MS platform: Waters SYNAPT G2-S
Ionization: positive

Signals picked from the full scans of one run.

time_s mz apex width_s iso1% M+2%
204 229.141 1.4e3 36 - -
204 187.126 3.3e2 65 - -
208 401.117 1.8e3 36 - -
208 232.100 1.5e3 25 - -
208 291.121 1.1e3 16 - -
208 203.108 1.1e3 36 - -
208 211.132 8.0e2 16 - -
208 109.102 7.5e2 57 - -
208 243.119 7.3e2 20 - -
208 177.957 3.0e2 64 - -
212 269.137 1.7e3 20 - -
212 332.095 3.2e2 28 - -
216 448.253 1.2e3 28 - -
216 189.054 3.4e2 49 - -
221 136.932 9.3e2 197 - -
221 193.916 3.6e2 56 - -
224 367.135 1.8e3 41 - -
224 200.070 4.3e2 28 - -
224 102.014 3.4e2 48 - -
229 211.061 1.1e3 16 - -
229 221.117 1.1e3 20 - -
229 401.141 9.9e2 23 - -
229 131.951 6.2e2 173 - -
229 183.101 5.4e2 15 - -
229 192.948 4.4e2 56 - -
229 155.106 3.5e2 16 - -
229 461.141 2.7e2 25 - -
229 135.992 2.4e2 28 - -
232 477.134 1.8e3 16 - -
232 271.152 1.2e3 40 - -
232 191.940 6.6e2 80 - -
232 279.122 5.8e2 40 - -
232 335.146 4.8e2 36 - -
232 103.956 2.9e2 36 - -
236 251.126 2.0e3 15 - -
236 215.107 1.6e3 16 - -
236 189.091 1.5e3 40 - -
236 443.154 1.3e3 23 - -
236 410.148 6.3e2 43 - -
241 423.126 1.4e3 35 - -
241 201.092 6.5e2 65 - -
241 249.106 4.3e2 28 - -
244 421.146 8.8e2 64 - -
244 167.917 8.3e2 53 - -
244 245.116 7.4e2 20 - -
244 523.250 7.3e2 33 - -
244 110.009 4.1e2 173 - -
249 301.074 7.5e2 120 - -
249 256.096 5.3e2 28 - -
249 194.928 2.2e2 20 - -
252 326.197 1.9e3 21 - -
252 333.130 1.9e3 25 - -
252 431.132 1.5e3 45 - -
252 303.078 4.6e2 32 - -
257 451.193 1.8e3 23 - -
257 473.198 1.5e3 20 - -
257 457.206 8.9e2 15 - -
257 203.143 4.2e2 44 - -
260 221.115 1.7e3 23 - -
260 215.128 1.2e3 15 - -
260 141.070 7.2e2 40 - -
260 157.102 5.7e2 51 - -
260 179.917 4.4e2 147 - -
260 229.156 4.2e2 59 - -
264 167.107 2.0e3 12 - -
264 103.055 1.8e3 28 - -
264 185.117 1.8e3 20 - -
264 132.082 1.6e3 16 - -
264 245.154 1.5e3 28 - -
264 413.141 9.8e2 23 - -
264 159.117 7.8e2 35 - -
264 477.138 5.0e2 25 - -
264 201.128 4.7e2 36 - -
264 273.167 4.6e2 28 - -
264 309.180 3.4e2 36 - -
264 331.114 2.2e2 40 - -
269 209.115 1.9e3 20 - -
269 193.120 1.7e3 36 - -
269 519.216 1.7e3 36 - -
269 281.135 3.4e2 60 - -
269 339.178 2.9e2 36 - -
272 140.069 1.8e3 205 - -
272 269.136 1.8e3 16 - -
272 301.162 1.5e3 25 - -
272 229.085 1.1e3 16 - -
272 435.128 4.8e2 36 - -
272 165.128 4.2e2 53 - -
272 145.064 4.1e2 32 - -
272 193.131 3.9e2 84 - -
272 309.083 3.6e2 76 - -
272 189.127 3.3e2 92 - -
272 187.076 3.2e2 25 - -
272 307.152 2.5e2 28 - -
277 351.105 2.0e3 25 - -
277 191.070 1.5e3 25 - -
277 137.060 1.2e3 16 - -
277 273.110 9.9e2 20 - -
277 159.957 9.3e2 125 - -
277 201.956 6.0e2 79 - -
277 116.975 4.5e2 84 - -
277 124.956 3.9e2 117 - -
277 307.860 3.3e2 72 - -
280 271.205 1.9e3 20 - -
280 141.959 1.5e3 219 - -
280 253.195 1.3e3 33 - -
280 235.132 9.0e2 28 - -
280 317.211 8.5e2 20 - -
280 387.161 6.8e2 25 - -
280 196.913 4.6e2 137 - -
280 332.093 3.0e2 48 - -
280 199.181 2.4e2 36 - -
285 183.117 1.6e3 25 - -
285 197.133 7.3e2 28 - -
285 155.086 7.0e2 41 - -
285 161.060 6.9e2 20 - -
285 185.132 5.3e2 20 - -
285 233.079 4.7e2 28 - -
285 341.028 1.8e2 31 - -
288 229.140 1.2e3 31 - -
288 209.939 8.4e2 117 - -
288 281.172 6.1e2 23 - -
288 214.919 5.3e2 84 - -
288 201.887 2.9e2 51 - -
292 356.242 1.9e3 15 - -
292 115.967 6.4e2 36 - -
292 192.923 3.4e2 23 - -
292 357.839 3.4e2 51 - -
292 135.993 2.8e2 69 - -
297 159.957 1.1e3 64 - -
297 130.967 8.6e2 96 - -
297 283.165 7.7e2 23 - -
297 237.935 6.7e2 104 - -
297 269.908 4.0e2 23 - -
297 545.282 3.0e2 15 - -
297 383.128 2.1e2 20 - -
297 138.964 1.8e2 36 - -
300 457.203 1.5e3 23 - -
300 218.928 1.3e3 160 - -
300 209.928 7.6e2 28 - -
300 223.169 4.9e2 28 - -
300 189.055 2.2e2 31 - -
300 315.122 1.8e2 36 - -
305 289.102 1.5e3 24 - -
305 305.185 1.1e3 36 - -
305 149.097 9.7e2 20 - -
305 223.907 8.5e2 129 - -
305 245.894 8.0e2 104 - -
305 156.042 5.8e2 59 - -
305 429.234 5.6e2 20 - -
305 309.937 4.3e2 80 - -
305 177.957 2.7e2 39 - -
305 279.863 2.7e2 80 - -
305 465.175 2.6e2 31 - -
305 243.064 2.5e2 49 - -
305 217.084 1.8e2 36 - -
308 151.923 1.0e3 109 - -
308 427.159 5.0e2 15 - -
308 175.149 2.6e2 31 - -
308 131.962 2.5e2 48 - -
308 111.969 2.1e2 61 - -
313 222.111 6.4e2 20 - -
313 207.065 2.8e2 41 - -
313 185.097 2.5e2 33 - -
313 124.088 2.4e2 20 - -
313 182.962 2.0e2 28 - -
316 268.910 1.9e3 84 - -
316 126.972 1.3e3 193 - -
316 144.993 9.3e2 239 - -
316 208.944 7.7e2 101 - -
316 181.072 6.5e2 91 - -
316 345.177 6.3e2 23 - -
316 192.949 5.7e2 59 - -
316 181.933 5.0e2 132 - -
316 193.917 4.4e2 59 - -
316 214.915 3.4e2 64 - -
320 233.079 1.9e3 20 - -
320 236.938 1.0e3 108 - -
320 184.886 5.5e2 51 - -
320 493.165 4.4e2 28 - -
320 129.071 3.2e2 25 - -
320 247.892 3.1e2 92 - -
320 197.912 2.7e2 24 - -
320 221.160 2.6e2 52 - -
324 117.935 9.4e2 226 - -
324 112.956 8.6e2 225 - -
324 250.900 8.0e2 100 - -
324 239.059 7.4e2 31 - -
324 114.972 7.4e2 116 - -
324 370.222 7.3e2 36 - -
324 421.108 7.2e2 15 - -
324 167.918 7.2e2 81 - -
324 431.126 4.2e2 28 - -
324 280.096 3.6e2 71 - -
324 224.127 2.9e2 23 - -
328 223.095 1.8e3 16 - -
328 158.962 9.1e2 193 - -
328 142.967 8.3e2 161 - -
328 179.063 3.3e2 48 - -
328 199.180 3.2e2 33 - -
328 220.112 3.1e2 80 - -
